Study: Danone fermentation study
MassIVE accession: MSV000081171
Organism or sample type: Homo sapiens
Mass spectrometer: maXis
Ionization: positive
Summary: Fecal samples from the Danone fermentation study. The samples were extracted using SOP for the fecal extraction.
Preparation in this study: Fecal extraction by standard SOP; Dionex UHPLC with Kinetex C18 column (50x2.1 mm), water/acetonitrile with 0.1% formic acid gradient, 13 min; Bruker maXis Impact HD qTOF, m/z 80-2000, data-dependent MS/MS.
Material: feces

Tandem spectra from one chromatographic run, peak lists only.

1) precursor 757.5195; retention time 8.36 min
peak_mz & norm. int. (%) \\
757.5197 & 100 \\
755.0426 & 21 \\
755.5426 & 16 \\
117.0902 & 9 \\
175.1321 & 6 \\
244.1652 & 4 \\
233.1736 & 3 \\
215.1436 & 3 \\
273.1868 & 3 \\
186.1230 & 2 \\
746.5231 & 2 \\
365.1359 & 2 \\
447.2929 & 2 \\
291.2158 & 2 \\
747.0363 & 1 \\
737.5052 & 1 \\
313.1996 & 1 \\
371.2362 & 1 \\
754.5595 & 1 \\
81.0294 & 1 \\
747.5343 & 1 \\
389.2552 & 1 \\
755.9616 & 1 \\
621.4194 & 1 \\
563.3728 & 1 \\
505.3396 & 1 \\
545.3620 & 1 \\
487.3206 & 1 \\

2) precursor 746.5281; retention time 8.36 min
peak_mz & norm. int. (%) \\
117.0899 & 100 \\
175.1314 & 48 \\
233.1739 & 34 \\
215.1442 & 27 \\
186.1234 & 22 \\
244.1649 & 18 \\
273.1859 & 14 \\
81.0293 & 11 \\
291.2139 & 11 \\
234.1777 & 7 \\
99.0791 & 7 \\
302.2086 & 6 \\
429.2812 & 6 \\
118.0938 & 6 \\
349.2554 & 5 \\
389.2467 & 5 \\
331.2227 & 5 \\
313.1970 & 5 \\
407.2972 & 5 \\
101.0942 & 5 \\
505.3361 & 5 \\
621.4267 & 5 \\
545.3683 & 4 \\
115.0755 & 4 \\
176.1361 & 4 \\
447.2950 & 4 \\
255.1562 & 4 \\
157.1185 & 4 \\
270.7099 & 3 \\
360.2517 & 3 \\
87.0433 & 3 \\
371.2404 & 3 \\
242.1897 & 3 \\
292.2166 & 3 \\
487.3289 & 3 \\
737.4993 & 3 \\

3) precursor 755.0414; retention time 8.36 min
peak_mz & norm. int. (%) \\
755.0405 & 100 \\
117.0898 & 46 \\
175.1325 & 29 \\
752.5641 & 18 \\
233.1743 & 14 \\
215.1443 & 14 \\
244.1648 & 13 \\
753.0676 & 13 \\
273.1875 & 11 \\
746.5258 & 11 \\
291.2150 & 10 \\
186.1232 & 9 \\
747.0289 & 9 \\
365.1351 & 8 \\
302.7077 & 7 \\
331.2277 & 6 \\
313.1953 & 5 \\
302.2057 & 5 \\
81.0291 & 5 \\
679.4666 & 5 \\
255.1535 & 5 \\
234.1778 & 4 \\
115.0721 & 4 \\
487.3248 & 4 \\
744.5670 & 4 \\
360.2435 & 4 \\
747.5236 & 3 \\
349.2511 & 3 \\

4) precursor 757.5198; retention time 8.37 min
peak_mz & norm. int. (%) \\
757.5192 & 100 \\
755.0424 & 22 \\
755.5449 & 19 \\
117.0900 & 9 \\
175.1330 & 6 \\
215.1440 & 3 \\
233.1732 & 3 \\
244.1645 & 2 \\
746.5287 & 2 \\
186.1229 & 2 \\
273.1862 & 2 \\
81.0299 & 2 \\
389.2553 & 1 \\
747.0294 & 1 \\
99.0796 & 1 \\
291.2157 & 1 \\
302.2076 & 1 \\
747.5330 & 1 \\
621.4170 & 1 \\
754.5381 & 1 \\
331.2318 & 1 \\
755.4409 & 1 \\
302.7048 & 1 \\
447.2949 & 1 \\
737.5046 & 1 \\
505.3366 & 1 \\
545.3678 & 1 \\
429.2850 & 1 \\
176.1346 & 1 \\
365.1283 & 1 \\
118.0930 & 1 \\
313.1958 & 1 \\
157.1035 & 1 \\
487.3208 & 1 \\

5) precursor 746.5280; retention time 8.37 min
peak_mz & norm. int. (%) \\
117.0898 & 100 \\
175.1322 & 50 \\
233.1745 & 33 \\
215.1446 & 28 \\
186.1228 & 27 \\
273.1876 & 20 \\
244.1667 & 19 \\
291.2164 & 11 \\
81.0298 & 10 \\
99.0781 & 9 \\
302.2067 & 9 \\
115.0740 & 8 \\
389.2531 & 7 \\
101.0944 & 6 \\
118.0928 & 6 \\
349.2563 & 6 \\
331.2301 & 5 \\
505.3330 & 5 \\
447.2896 & 5 \\
313.1994 & 5 \\
176.1357 & 4 \\
234.1766 & 4 \\
270.7097 & 4 \\
157.1218 & 4 \\
621.4150 & 4 \\
302.7090 & 4 \\
563.3778 & 4 \\
487.3199 & 3 \\
465.3406 & 3 \\
737.4942 & 3 \\
292.2199 & 3 \\
87.0418 & 3 \\
360.2492 & 3 \\
157.0994 & 3 \\
679.4637 & 3 \\
407.2992 & 3 \\

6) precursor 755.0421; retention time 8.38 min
peak_mz & norm. int. (%) \\
755.0428 & 100 \\
117.0898 & 48 \\
175.1330 & 36 \\
233.1740 & 21 \\
752.5662 & 21 \\
746.5281 & 14 \\
186.1224 & 13 \\
215.1450 & 11 \\
81.0298 & 10 \\
273.1841 & 9 \\
244.1660 & 9 \\
302.2057 & 8 \\
447.2935 & 8 \\
291.2170 & 7 \\
753.0646 & 7 \\
389.2534 & 7 \\
747.5314 & 6 \\
679.4602 & 6 \\
747.0399 & 6 \\
313.2003 & 6 \\
621.4200 & 5 \\
176.1334 & 5 \\
744.5615 & 5 \\
737.4977 & 5 \\
365.1353 & 4 \\
118.0946 & 4 \\
505.3341 & 4 \\
115.0750 & 4 \\
251.1832 & 4 \\
331.2292 & 4 \\
744.0417 & 4 \\
563.3739 & 4 \\

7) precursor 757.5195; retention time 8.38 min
peak_mz & norm. int. (%) \\
757.5199 & 100 \\
755.0425 & 27 \\
755.5447 & 21 \\
117.0891 & 8 \\
175.1318 & 6 \\
233.1749 & 4 \\
186.1238 & 3 \\
215.1448 & 3 \\
244.1654 & 3 \\
747.0286 & 3 \\
746.5300 & 2 \\
273.1849 & 2 \\
302.2090 & 1 \\
81.0300 & 1 \\
291.2173 & 1 \\
754.5448 & 1 \\
331.2215 & 1 \\
747.5379 & 1 \\
115.0739 & 1 \\
447.2964 & 1 \\
365.1383 & 1 \\
389.2503 & 1 \\
157.1013 & 1 \\
313.1971 & 1 \\
505.3324 & 1 \\
255.1582 & 1 \\
754.0274 & 1 \\
371.2398 & 1 \\
563.3721 & 1 \\
621.4217 & 1 \\
360.2482 & 1 \\
429.2808 & 1 \\
737.5037 & 1 \\

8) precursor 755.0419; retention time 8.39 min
peak_mz & norm. int. (%) \\
755.0433 & 100 \\
117.0898 & 47 \\
175.1318 & 31 \\
752.5601 & 16 \\
233.1739 & 14 \\
244.1663 & 12 \\
753.0678 & 10 \\
746.5292 & 9 \\
186.1229 & 9 \\
81.0297 & 9 \\
302.2072 & 9 \\
747.0284 & 8 \\
215.1446 & 7 \\
273.1866 & 7 \\
744.5515 & 6 \\
737.4944 & 5 \\
621.4232 & 5 \\
679.4549 & 5 \\
99.0794 & 5 \\
313.1952 & 5 \\
505.3398 & 5 \\
389.2524 & 4 \\
447.2914 & 4 \\
545.3613 & 4 \\
101.0969 & 4 \\
331.2176 & 4 \\
291.2139 & 4 \\
563.3791 & 4 \\
176.1358 & 3 \\

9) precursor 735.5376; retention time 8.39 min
peak_mz & norm. int. (%) \\
117.0896 & 100 \\
175.1320 & 92 \\
233.1739 & 54 \\
733.5427 & 39 \\
204.1535 & 36 \\
291.2148 & 24 \\
115.0749 & 16 \\
99.0785 & 12 \\
262.1951 & 11 \\
146.1116 & 9 \\
349.2598 & 8 \\
234.1771 & 8 \\
101.0946 & 7 \\
176.1361 & 7 \\
320.2379 & 7 \\
465.3409 & 6 \\
118.0936 & 6 \\
205.1589 & 6 \\
108.0861 & 5 \\
157.1192 & 5 \\
87.0424 & 5 \\
407.2996 & 5 \\
137.1056 & 4 \\
367.2651 & 4 \\
186.1251 & 4 \\
159.1340 & 4 \\
166.1278 & 4 \\
523.3836 & 4 \\
251.1828 & 3 \\
309.2261 & 3 \\
231.1588 & 2 \\
563.3730 & 2 \\
581.4239 & 2 \\
173.1160 & 2 \\
292.2218 & 2 \\
195.1455 & 2 \\

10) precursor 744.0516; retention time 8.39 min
peak_mz & norm. int. (%) \\
117.0899 & 100 \\
175.1328 & 51 \\
233.1745 & 33 \\
186.1244 & 30 \\
215.1455 & 30 \\
244.1650 & 21 \\
273.1880 & 15 \\
99.0788 & 11 \\
291.2180 & 11 \\
389.2522 & 11 \\
81.0301 & 10 \\
302.2075 & 9 \\
115.0747 & 9 \\
176.1362 & 8 \\
447.2986 & 8 \\
101.0942 & 7 \\
270.7067 & 7 \\
157.1219 & 7 \\
313.1982 & 6 \\
621.4242 & 6 \\
118.0947 & 5 \\
679.4589 & 5 \\
262.1954 & 5 \\
407.2990 & 5 \\
371.2387 & 5 \\
349.2592 & 5 \\
563.3847 & 4 \\
234.1775 & 4 \\
331.2104 & 4 \\
299.7294 & 4 \\
505.3321 & 4 \\
251.1860 & 4 \\
255.1582 & 4 \\
737.5116 & 4 \\
213.1738 & 4 \\
545.3633 & 4 \\

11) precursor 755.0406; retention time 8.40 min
peak_mz & norm. int. (%) \\
755.0417 & 100 \\
117.0900 & 41 \\
175.1320 & 28 \\
233.1742 & 20 \\
752.5635 & 15 \\
753.0694 & 13 \\
215.1456 & 12 \\
273.1883 & 11 \\
746.5251 & 11 \\
244.1641 & 11 \\
302.2076 & 10 \\
186.1230 & 9 \\
505.3367 & 7 \\
747.0270 & 7 \\
447.2961 & 6 \\
291.2132 & 6 \\
81.0300 & 6 \\
563.3710 & 6 \\
679.4564 & 5 \\
115.0734 & 5 \\
176.1377 & 5 \\
744.5528 & 5 \\
101.0951 & 4 \\
99.0791 & 4 \\
331.2233 & 4 \\
313.1969 & 4 \\
744.0474 & 4 \\
389.2436 & 3 \\
118.0934 & 3 \\
87.0433 & 3 \\
747.5288 & 3 \\
737.5081 & 3 \\

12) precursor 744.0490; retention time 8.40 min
peak_mz & norm. int. (%) \\
117.0897 & 100 \\
175.1319 & 71 \\
215.1443 & 42 \\
233.1753 & 37 \\
186.1232 & 37 \\
244.1654 & 30 \\
273.1875 & 21 \\
291.2155 & 18 \\
81.0294 & 17 \\
99.0798 & 17 \\
505.3337 & 17 \\
115.0732 & 16 \\
302.2061 & 14 \\
157.1023 & 13 \\
389.2497 & 13 \\
157.1219 & 12 \\
737.5022 & 12 \\
101.0951 & 11 \\
87.0422 & 10 \\
407.2982 & 9 \\
447.2914 & 9 \\
679.4615 & 9 \\
313.1980 & 8 \\
563.3801 & 7 \\
331.2134 & 7 \\
176.1357 & 7 \\
621.4173 & 7 \\
741.5399 & 6 \\
118.0925 & 6 \\
204.1526 & 6 \\
487.3223 & 5 \\
270.7078 & 5 \\
465.3354 & 5 \\

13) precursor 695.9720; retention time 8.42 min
peak_mz & norm. int. (%) \\
695.9747 & 100 \\
87.0429 & 69 \\
693.4924 & 35 \\
693.9937 & 14 \\
200.1208 & 11 \\
203.1257 & 10 \\
229.1424 & 8 \\
258.1639 & 7 \\
417.2410 & 7 \\
649.4130 & 6 \\
319.2099 & 6 \\
81.0301 & 6 \\
591.3762 & 5 \\
675.4545 & 5 \\
515.3276 & 5 \\
337.1071 & 5 \\
233.1757 & 5 \\
675.9613 & 4 \\
287.1949 & 4 \\
693.4130 & 4 \\
273.1809 & 4 \\
692.4266 & 4 \\
89.0490 & 3 \\
284.7008 & 3 \\
115.0741 & 3 \\
235.0381 & 3 \\
261.1758 & 3 \\

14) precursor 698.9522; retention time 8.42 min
peak_mz & norm. int. (%) \\
698.9539 & 100 \\
695.9737 & 46 \\
696.4727 & 44 \\
87.0425 & 42 \\
696.9725 & 21 \\
200.1200 & 13 \\
203.1275 & 9 \\
229.1427 & 6 \\
81.0312 & 5 \\
258.1657 & 4 \\
101.0948 & 4 \\
675.4442 & 4 \\
675.9535 & 4 \\
88.0453 & 3 \\
696.5463 & 3 \\
384.3290 & 3 \\
130.9119 & 3 \\
115.0739 & 3 \\
145.0847 & 3 \\
117.0944 & 2 \\
261.1649 & 2 \\
299.1427 & 2 \\
696.7543 & 2 \\
695.5464 & 2 \\
175.1273 & 2 \\

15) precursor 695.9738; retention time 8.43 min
peak_mz & norm. int. (%) \\
695.9741 & 100 \\
87.0425 & 87 \\
693.4930 & 32 \\
693.9959 & 16 \\
203.1273 & 15 \\
200.1216 & 14 \\
258.1630 & 12 \\
117.0894 & 10 \\
145.0873 & 8 \\
81.0286 & 8 \\
229.1442 & 7 \\
101.0693 & 7 \\
675.4501 & 6 \\
316.2000 & 6 \\
233.1738 & 6 \\
261.1687 & 6 \\
693.4324 & 5 \\
175.1313 & 5 \\
101.0944 & 4 \\
313.7235 & 4 \\
475.2872 & 4 \\
88.0451 & 4 \\
115.0732 & 4 \\
241.1091 & 3 \\

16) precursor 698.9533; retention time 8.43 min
peak_mz & norm. int. (%) \\
698.9533 & 100 \\
696.4744 & 45 \\
87.0426 & 43 \\
695.9771 & 34 \\
696.9766 & 22 \\
145.0836 & 7 \\
695.5363 & 7 \\
229.1417 & 7 \\
200.1208 & 5 \\
203.1278 & 5 \\
675.4448 & 4 \\
88.0466 & 4 \\
696.5353 & 4 \\
233.1752 & 3 \\
99.0780 & 3 \\
81.0299 & 3 \\
258.1646 & 3 \\
345.7302 & 2 \\
417.2408 & 2 \\
261.1720 & 2 \\
171.1377 & 2 \\
359.2032 & 2 \\
287.7015 & 2 \\
384.3224 & 2 \\
101.0944 & 2 \\
399.2128 & 2 \\

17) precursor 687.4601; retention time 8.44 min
peak_mz & norm. int. (%) \\
87.0423 & 100 \\
200.1206 & 28 \\
81.0289 & 15 \\
203.1282 & 14 \\
261.1671 & 12 \\
233.1725 & 12 \\
229.1410 & 11 \\
117.0902 & 9 \\
88.0464 & 9 \\
99.0789 & 8 \\
145.0842 & 8 \\
685.4632 & 7 \\
685.5117 & 7 \\
258.1603 & 7 \\
101.0958 & 6 \\
319.2116 & 6 \\
175.1319 & 6 \\
684.5522 & 5 \\
255.1571 & 5 \\
684.4510 & 5 \\
285.2041 & 4 \\
291.2150 & 4 \\
284.7139 & 4 \\
157.1232 & 4 \\
287.1826 & 4 \\
685.5636 & 4 \\
684.6321 & 4 \\
113.0580 & 3 \\
204.1291 & 3 \\
493.3364 & 3 \\
475.2999 & 3 \\
631.3964 & 3 \\
563.3818 & 3 \\
234.1809 & 2 \\

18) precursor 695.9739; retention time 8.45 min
peak_mz & norm. int. (%) \\
87.0424 & 100 \\
695.9755 & 94 \\
693.4990 & 31 \\
693.9948 & 18 \\
229.1422 & 15 \\
203.1269 & 14 \\
200.1207 & 10 \\
675.9542 & 10 \\
81.0309 & 9 \\
675.4476 & 9 \\
117.0912 & 8 \\
287.1825 & 8 \\
258.1617 & 8 \\
261.1715 & 7 \\
145.0820 & 6 \\
316.2053 & 5 \\
319.2132 & 5 \\
88.0460 & 5 \\
101.0651 & 4 \\
676.4533 & 4 \\
417.2515 & 4 \\
689.0183 & 4 \\
359.1998 & 4 \\
341.1991 & 4 \\
475.2900 & 4 \\
589.3574 & 3 \\
357.2112 & 3 \\

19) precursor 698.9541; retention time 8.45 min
peak_mz & norm. int. (%) \\
698.9532 & 100 \\
695.9745 & 44 \\
696.4780 & 42 \\
87.0428 & 35 \\
696.9775 & 20 \\
200.1222 & 9 \\
203.1280 & 9 \\
229.1427 & 6 \\
117.0897 & 5 \\
675.4503 & 5 \\
287.1861 & 5 \\
258.1641 & 5 \\
417.2429 & 4 \\
675.9545 & 4 \\
696.5582 & 4 \\
695.5387 & 3 \\
676.4446 & 3 \\
313.1993 & 2 \\
81.0283 & 2 \\
88.0471 & 2 \\
145.0849 & 2 \\
133.0790 & 2 \\
241.0997 & 2 \\
101.0573 & 2 \\
649.4175 & 2 \\
695.8837 & 2 \\
101.0939 & 2 \\
341.1939 & 2 \\
457.2780 & 2 \\
359.2087 & 2 \\
115.0756 & 1 \\

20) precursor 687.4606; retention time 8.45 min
peak_mz & norm. int. (%) \\
87.0424 & 100 \\
200.1196 & 22 \\
203.1282 & 21 \\
258.1616 & 17 \\
229.1404 & 11 \\
117.0883 & 10 \\
687.4681 & 10 \\
145.0858 & 9 \\
261.1684 & 8 \\
175.1345 & 8 \\
233.1751 & 8 \\
685.5197 & 7 \\
88.0438 & 6 \\
81.0290 & 5 \\
287.1829 & 5 \\
262.1732 & 4 \\
101.0696 & 4 \\
685.4230 & 4 \\
101.0974 & 4 \\
319.2108 & 4 \\
684.4868 & 4 \\
83.0840 & 4 \\
99.0786 & 4 \\
685.3851 & 4 \\
337.2226 & 3 \\
533.3293 & 3 \\
195.1494 & 3 \\
287.6813 & 3 \\
288.1876 & 3 \\
685.2817 & 3 \\
313.1931 & 3 \\
399.2290 & 3 \\
221.1275 & 3 \\
255.1539 & 3 \\
198.1362 & 3 \\
251.1231 & 3 \\

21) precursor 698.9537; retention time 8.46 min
peak_mz & norm. int. (%) \\
698.9545 & 100 \\
696.4774 & 53 \\
695.9758 & 50 \\
87.0428 & 28 \\
696.9745 & 19 \\
695.5494 & 5 \\
287.1827 & 5 \\
229.1431 & 5 \\
675.4471 & 4 \\
81.0300 & 4 \\
203.1283 & 3 \\
117.0887 & 3 \\
200.1207 & 3 \\
696.5551 & 3 \\
258.1683 & 3 \\
316.2072 & 3 \\
175.1325 & 2 \\
145.0863 & 2 \\
99.0789 & 2 \\
649.4152 & 2 \\
675.9529 & 2 \\
204.1298 & 2 \\
101.0595 & 1 \\
696.7928 & 1 \\
345.2248 & 1 \\

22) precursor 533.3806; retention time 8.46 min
peak_mz & norm. int. (%) \\
533.3796 & 100 \\
531.3843 & 12 \\
282.2827 & 4 \\
530.4208 & 3 \\
531.2761 & 3 \\
257.1609 & 2 \\
531.4890 & 2 \\
531.8762 & 2 \\
231.0189 & 2 \\
89.0572 & 1 \\
436.7354 & 1 \\
156.1450 & 1 \\
137.0549 & 1 \\
367.1731 & 1 \\
370.3486 & 1 \\
185.1543 & 1 \\
451.3261 & 1 \\
514.4313 & 1 \\
137.1319 & 1 \\
205.1952 & 1 \\
215.9905 & 1 \\
219.1040 & 1 \\
223.1120 & 1 \\
520.9597 & 1 \\
120.0748 & 1 \\
189.1270 & 1 \\
227.1245 & 1 \\
319.2683 & 1 \\
385.3630 & 1 \\
139.1141 & 1 \\
259.2116 & 1 \\
267.0053 & 1 \\
250.0962 & 1 \\
374.2373 & 1 \\
531.3232 & 1 \\
210.0988 & 1 \\

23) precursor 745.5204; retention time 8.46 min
peak_mz & norm. int. (%) \\
117.0896 & 100 \\
742.4945 & 73 \\
743.0010 & 55 \\
175.1319 & 54 \\
115.0746 & 38 \\
745.5198 & 36 \\
233.1741 & 33 \\
215.1442 & 31 \\
743.5064 & 27 \\
273.1845 & 22 \\
186.1250 & 22 \\
244.1620 & 20 \\
302.2074 & 20 \\
389.2495 & 18 \\
99.0800 & 17 \\
679.4608 & 16 \\
737.5014 & 16 \\
101.0948 & 15 \\
87.0425 & 15 \\
505.3354 & 14 \\
563.3782 & 14 \\
445.2723 & 13 \\
503.3208 & 12 \\
157.1199 & 12 \\
743.9813 & 12 \\
291.2209 & 11 \\
447.2884 & 11 \\
329.1898 & 11 \\
81.0298 & 11 \\
621.4128 & 10 \\
561.3669 & 10 \\
214.1342 & 9 \\
331.2132 & 9 \\
118.0944 & 9 \\
185.1145 & 8 \\
273.1566 & 8 \\

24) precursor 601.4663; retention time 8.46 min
peak_mz & norm. int. (%) \\
601.4655 & 100 \\
599.4570 & 14 \\
598.4795 & 13 \\
87.0442 & 6 \\
157.1194 & 6 \\
117.0900 & 5 \\
215.1599 & 5 \\
389.2885 & 4 \\
149.0578 & 4 \\
411.3578 & 4 \\
533.3813 & 4 \\
99.0789 & 3 \\
327.2261 & 3 \\
95.0836 & 3 \\
349.2612 & 2 \\
169.1447 & 2 \\
224.2447 & 2 \\
581.4212 & 2 \\
322.7206 & 2 \\
336.2200 & 2 \\
381.2779 & 2 \\
598.3541 & 2 \\
224.2033 & 2 \\
206.1290 & 2 \\
231.0185 & 2 \\
279.2238 & 2 \\
597.4424 & 2 \\
598.4016 & 2 \\
231.2179 & 2 \\
301.2046 & 2 \\
347.2212 & 2 \\
121.0460 & 2 \\
163.0706 & 2 \\
175.0919 & 2 \\
281.0997 & 2 \\
367.2597 & 2 \\

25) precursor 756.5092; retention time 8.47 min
peak_mz & norm. int. (%) \\
756.5104 & 100 \\
754.0298 & 20 \\
117.0897 & 16 \\
754.5321 & 16 \\
753.5557 & 11 \\
244.1649 & 11 \\
215.1455 & 8 \\
115.0735 & 8 \\
175.1326 & 8 \\
389.2508 & 8 \\
233.1720 & 7 \\
457.3118 & 7 \\
99.0795 & 6 \\
387.2405 & 6 \\
447.3009 & 6 \\
505.3349 & 5 \\
157.1017 & 5 \\
561.3597 & 4 \\
746.5222 & 4 \\
331.2178 & 4 \\
186.1257 & 4 \\
214.1350 & 4 \\
737.4911 & 4 \\
273.1867 & 4 \\
313.1957 & 4 \\
747.0172 & 4 \\
458.3177 & 4 \\
302.2054 & 3 \\
679.4547 & 3 \\
753.0631 & 3 \\
371.2375 & 3 \\
87.0404 & 3 \\
445.2834 & 3 \\

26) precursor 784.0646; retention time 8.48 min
peak_mz & norm. int. (%) \\
784.0611 & 100 \\
117.0894 & 45 \\
175.1304 & 38 \\
233.1760 & 28 \\
781.5892 & 18 \\
782.0834 & 18 \\
186.1242 & 16 \\
780.4722 & 14 \\
87.0441 & 10 \\
273.1912 & 10 \\
291.2120 & 9 \\
389.2443 & 9 \\
215.1469 & 8 \\
365.1286 & 8 \\
775.5483 & 8 \\
313.1965 & 7 \\
331.2171 & 7 \\
389.2756 & 7 \\
244.1664 & 7 \\
780.5387 & 7 \\
157.1152 & 7 \\
780.5817 & 7 \\
311.2128 & 6 \\
349.2593 & 6 \\
776.0412 & 6 \\
780.0240 & 6 \\
487.3280 & 6 \\
503.3142 & 5 \\
719.6732 & 5 \\
485.3412 & 5 \\
734.5157 & 5 \\
777.0445 & 5 \\

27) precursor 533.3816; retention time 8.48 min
peak_mz & norm. int. (%) \\
533.3806 & 100 \\
531.3935 & 10 \\
531.3073 & 5 \\
531.4464 & 4 \\
531.3551 & 4 \\
282.2790 & 3 \\
530.4315 & 3 \\
125.1404 & 3 \\
249.1112 & 3 \\
133.0937 & 2 \\
435.0812 & 2 \\
472.3950 & 2 \\
314.2378 & 2 \\
317.0984 & 2 \\
89.0591 & 2 \\
105.0348 & 2 \\
183.1326 & 2 \\
281.2453 & 2 \\
373.3123 & 2 \\
519.4000 & 2 \\
101.0694 & 2 \\
117.0933 & 2 \\
251.1320 & 2 \\
301.0635 & 2 \\
475.3782 & 2 \\
249.1662 & 2 \\
323.2965 & 2 \\
343.0685 & 2 \\
477.4119 & 2 \\
109.0993 & 2 \\
301.2456 & 2 \\
379.3793 & 2 \\
252.1338 & 2 \\
280.2643 & 2 \\
382.1945 & 2 \\
417.2143 & 2 \\

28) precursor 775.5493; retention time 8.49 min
peak_mz & norm. int. (%) \\
117.0900 & 100 \\
175.1320 & 62 \\
233.1735 & 44 \\
186.1226 & 36 \\
244.1641 & 35 \\
215.1443 & 33 \\
273.1866 & 26 \\
118.0928 & 15 \\
291.2166 & 12 \\
81.0307 & 12 \\
115.0730 & 11 \\
302.2102 & 11 \\
331.2303 & 10 \\
101.0939 & 10 \\
349.2583 & 9 \\
255.1547 & 9 \\
99.0794 & 8 \\
234.1743 & 8 \\
389.2599 & 8 \\
176.1337 & 7 \\
773.5717 & 7 \\
157.1221 & 7 \\
313.1996 & 7 \\
159.1384 & 7 \\
773.5098 & 6 \\
270.7112 & 6 \\
772.5980 & 5 \\
447.2952 & 5 \\
337.1010 & 5 \\
371.2317 & 5 \\
299.7295 & 4 \\
360.2542 & 4 \\
772.5084 & 4 \\
465.3376 & 4 \\
242.1924 & 4 \\

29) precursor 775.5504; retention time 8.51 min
peak_mz & norm. int. (%) \\
117.0899 & 100 \\
175.1328 & 73 \\
233.1731 & 42 \\
215.1440 & 38 \\
186.1240 & 36 \\
244.1643 & 24 \\
273.1867 & 23 \\
291.2159 & 14 \\
176.1350 & 11 \\
313.1983 & 11 \\
302.2086 & 10 \\
118.0938 & 9 \\
331.2289 & 9 \\
81.0298 & 9 \\
349.2509 & 9 \\
270.7079 & 8 \\
101.0953 & 7 \\
255.1545 & 7 \\
234.1805 & 6 \\
389.2572 & 6 \\
661.4440 & 5 \\
115.0766 & 5 \\
505.3298 & 5 \\
773.5782 & 5 \\
487.3228 & 5 \\
337.1079 & 5 \\
99.0782 & 4 \\
302.7112 & 4 \\
407.2953 & 4 \\
360.2469 & 4 \\
429.2836 & 4 \\
545.3610 & 4 \\
773.5277 & 4 \\
157.1224 & 4 \\
159.1366 & 3 \\

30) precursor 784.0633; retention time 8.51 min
peak_mz & norm. int. (%) \\
784.0639 & 100 \\
117.0899 & 43 \\
175.1323 & 28 \\
781.5844 & 24 \\
233.1755 & 16 \\
215.1479 & 14 \\
782.0828 & 12 \\
775.5444 & 11 \\
776.0508 & 10 \\
244.1652 & 10 \\
186.1230 & 6 \\
273.1859 & 6 \\
291.2190 & 6 \\
313.1992 & 5 \\
487.3198 & 5 \\
621.4190 & 5 \\
302.2091 & 5 \\
737.4988 & 5 \\
81.0302 & 5 \\
773.5817 & 4 \\
563.3833 & 4 \\
773.0804 & 4 \\
270.7068 & 4 \\
331.2217 & 4 \\
99.0803 & 3 \\
389.2568 & 3 \\
115.0762 & 3 \\

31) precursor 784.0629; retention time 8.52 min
peak_mz & norm. int. (%) \\
784.0634 & 100 \\
117.0895 & 37 \\
175.1320 & 26 \\
781.5859 & 15 \\
233.1746 & 14 \\
782.0923 & 14 \\
215.1443 & 11 \\
244.1662 & 10 \\
186.1237 & 10 \\
776.0493 & 9 \\
775.5497 & 8 \\
81.0301 & 6 \\
273.1877 & 6 \\
115.0750 & 6 \\
447.2916 & 6 \\
291.2151 & 5 \\
349.2574 & 5 \\
302.2072 & 5 \\
487.3174 & 4 \\
773.0686 & 4 \\
776.5502 & 4 \\
313.1956 & 4 \\
545.3643 & 4 \\
99.0795 & 3 \\
371.2428 & 3 \\
176.1353 & 3 \\
407.3013 & 3 \\
101.0952 & 3 \\
360.2456 & 3 \\
389.2484 & 3 \\
621.4222 & 3 \\

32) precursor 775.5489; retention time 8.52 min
peak_mz & norm. int. (%) \\
117.0901 & 100 \\
175.1322 & 70 \\
233.1742 & 49 \\
186.1243 & 41 \\
215.1440 & 36 \\
244.1653 & 29 \\
273.1874 & 20 \\
81.0293 & 17 \\
291.2148 & 13 \\
115.0735 & 13 \\
302.2076 & 10 \\
118.0918 & 8 \\
331.2275 & 8 \\
371.2405 & 7 \\
775.5598 & 7 \\
429.2832 & 7 \\
255.1591 & 7 \\
313.1998 & 7 \\
99.0791 & 6 \\
234.1803 & 6 \\
176.1327 & 6 \\
101.0943 & 6 \\
407.3017 & 6 \\
487.3232 & 6 \\
159.1364 & 5 \\
505.3326 & 5 \\
302.7089 & 5 \\
603.4122 & 4 \\
349.2513 & 4 \\
270.7092 & 4 \\
87.0413 & 3 \\
545.3674 & 3 \\
679.4730 & 3 \\
447.2899 & 3 \\

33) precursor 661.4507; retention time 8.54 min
peak_mz & norm. int. (%) \\
661.4511 & 100 \\
659.4747 & 16 \\
658.9709 & 12 \\
157.1225 & 9 \\
206.1389 & 7 \\
235.1601 & 6 \\
99.0790 & 6 \\
264.1804 & 3 \\
215.1673 & 3 \\
322.7271 & 3 \\
177.1169 & 2 \\
293.2050 & 2 \\
351.2458 & 2 \\
371.2387 & 2 \\
322.2263 & 2 \\
101.0920 & 2 \\
650.4550 & 1 \\
117.0891 & 1 \\
216.1676 & 1 \\
295.1891 & 1 \\
255.1642 & 1 \\
429.2821 & 1 \\
389.2545 & 1 \\
313.2121 & 1 \\
640.9409 & 1 \\
527.3589 & 1 \\
659.9160 & 1 \\
233.1724 & 1 \\

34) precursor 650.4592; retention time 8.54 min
peak_mz & norm. int. (%) \\
157.1210 & 100 \\
337.1046 & 99 \\
206.1394 & 89 \\
99.0787 & 70 \\
81.0303 & 46 \\
215.1647 & 45 \\
235.1609 & 40 \\
177.1181 & 32 \\
117.0900 & 28 \\
264.1774 & 26 \\
233.1754 & 23 \\
338.1105 & 21 \\
101.0936 & 17 \\
291.2172 & 16 \\
371.2363 & 16 \\
273.2045 & 16 \\
175.1342 & 15 \\
115.0727 & 15 \\
158.1238 & 14 \\
293.1981 & 12 \\
331.2513 & 11 \\
469.3130 & 10 \\
487.3250 & 9 \\
647.4307 & 8 \\
429.2793 & 8 \\
216.1643 & 7 \\
207.1395 & 7 \\
527.3518 & 6 \\
430.2847 & 6 \\
648.4462 & 6 \\
337.0391 & 6 \\
389.2923 & 6 \\
234.1752 & 5 \\
411.2755 & 5 \\

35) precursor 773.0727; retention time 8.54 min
peak_mz & norm. int. (%) \\
117.0895 & 100 \\
175.1323 & 69 \\
233.1743 & 38 \\
186.1226 & 37 \\
215.1442 & 37 \\
244.1654 & 27 \\
273.1862 & 18 \\
291.2156 & 13 \\
302.2095 & 10 \\
99.0786 & 10 \\
101.0957 & 9 \\
81.0299 & 9 \\
115.0744 & 7 \\
118.0931 & 7 \\
349.2560 & 7 \\
176.1355 & 6 \\
159.1380 & 6 \\
157.1201 & 6 \\
234.1776 & 6 \\
389.2529 & 6 \\
255.1584 & 5 \\
270.7093 & 5 \\
157.1038 & 5 \\
313.1978 & 5 \\
302.7093 & 4 \\
505.3328 & 4 \\
719.4941 & 4 \\
487.3213 & 4 \\
603.4116 & 4 \\
465.3358 & 4 \\
545.3722 & 4 \\
447.2907 & 4 \\
407.3009 & 4 \\
262.1948 & 3 \\
213.1690 & 3 \\
371.2413 & 3 \\

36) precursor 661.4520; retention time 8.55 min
peak_mz & norm. int. (%) \\
661.4515 & 100 \\
658.9734 & 12 \\
659.4761 & 12 \\
157.1209 & 11 \\
206.1389 & 5 \\
99.0793 & 4 \\
235.1626 & 4 \\
81.0293 & 3 \\
293.2030 & 3 \\
215.1604 & 3 \\
264.1813 & 2 \\
429.2764 & 2 \\
322.2211 & 2 \\
158.1250 & 1 \\
371.2444 & 1 \\
159.1392 & 1 \\
117.0885 & 1 \\
177.1190 & 1 \\
650.4538 & 1 \\
293.7021 & 1 \\
351.2485 & 1 \\
650.9678 & 1 \\
658.4599 & 1 \\
403.2426 & 1 \\
331.2419 & 1 \\
640.4172 & 1 \\

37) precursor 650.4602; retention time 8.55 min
peak_mz & norm. int. (%) \\
157.1218 & 100 \\
337.1047 & 71 \\
99.0791 & 44 \\
206.1382 & 40 \\
81.0297 & 31 \\
215.1647 & 30 \\
235.1611 & 25 \\
177.1175 & 22 \\
117.0902 & 21 \\
233.1727 & 16 \\
338.1069 & 12 \\
264.1830 & 12 \\
429.2796 & 11 \\
647.4373 & 10 \\
371.2404 & 10 \\
273.2063 & 9 \\
175.1335 & 8 \\
101.0953 & 7 \\
293.2087 & 7 \\
158.1263 & 7 \\
487.3242 & 6 \\
353.2274 & 5 \\
331.2468 & 5 \\
236.1663 & 4 \\
100.0829 & 4 \\
293.6988 & 4 \\
322.2253 & 4 \\
648.4473 & 4 \\
505.3647 & 4 \\
295.1831 & 3 \\
545.3651 & 3 \\
469.3102 & 3 \\
322.7194 & 3 \\
234.1800 & 3 \\
447.3283 & 3 \\
585.4029 & 3 \\

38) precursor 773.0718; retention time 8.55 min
peak_mz & norm. int. (%) \\
117.0897 & 100 \\
175.1319 & 53 \\
186.1235 & 34 \\
233.1741 & 33 \\
215.1446 & 28 \\
244.1654 & 15 \\
273.1865 & 14 \\
291.2161 & 13 \\
302.2058 & 12 \\
115.0735 & 11 \\
81.0302 & 10 \\
389.2523 & 8 \\
99.0796 & 7 \\
157.1202 & 6 \\
118.0948 & 6 \\
563.3794 & 6 \\
313.1963 & 5 \\
87.0413 & 5 \\
447.2959 & 5 \\
101.0950 & 5 \\
407.2995 & 4 \\
545.3604 & 4 \\
176.1349 & 4 \\
349.2585 & 4 \\
255.1578 & 4 \\
505.3462 & 4 \\
371.2395 & 4 \\
157.1021 & 4 \\
331.2086 & 4 \\
360.2487 & 4 \\
234.1731 & 3 \\
487.3231 & 3 \\
621.4094 & 3 \\
603.4069 & 3 \\
270.7095 & 3 \\
300.2355 & 3 \\

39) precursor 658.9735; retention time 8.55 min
peak_mz & norm. int. (%) \\
658.9704 & 100 \\
157.1209 & 68 \\
99.0793 & 36 \\
235.1593 & 28 \\
206.1422 & 22 \\
264.1808 & 20 \\
656.4957 & 19 \\
177.1178 & 19 \\
215.1627 & 19 \\
81.0303 & 15 \\
322.2243 & 14 \\
293.2015 & 13 \\
101.0931 & 11 \\
117.0901 & 10 \\
237.2217 & 7 \\
290.7310 & 7 \\
487.3206 & 7 \\
447.2908 & 6 \\
87.0420 & 6 \\
175.1337 & 6 \\
233.1759 & 6 \\
650.4503 & 6 \\
621.4059 & 6 \\
563.4024 & 5 \\

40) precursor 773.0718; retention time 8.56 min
peak_mz & norm. int. (%) \\
117.0899 & 100 \\
175.1322 & 70 \\
233.1741 & 36 \\
215.1453 & 34 \\
186.1232 & 32 \\
244.1664 & 27 \\
273.1871 & 20 \\
81.0296 & 17 \\
291.2163 & 13 \\
115.0745 & 13 \\
302.2081 & 13 \\
99.0796 & 11 \\
101.0952 & 8 \\
679.4576 & 7 \\
331.2306 & 7 \\
313.1984 & 6 \\
389.2518 & 6 \\
505.3344 & 6 \\
157.1217 & 6 \\
487.3236 & 6 \\
737.5093 & 6 \\
157.1029 & 6 \\
118.0916 & 5 \\
621.4213 & 5 \\
176.1353 & 5 \\
447.2936 & 5 \\
255.1583 & 5 \\
349.2590 & 4 \\
371.2408 & 4 \\
407.2977 & 4 \\
563.3762 & 4 \\
270.7082 & 4 \\
429.2828 & 3 \\
661.4521 & 3 \\
545.3624 & 3 \\
292.2206 & 3 \\
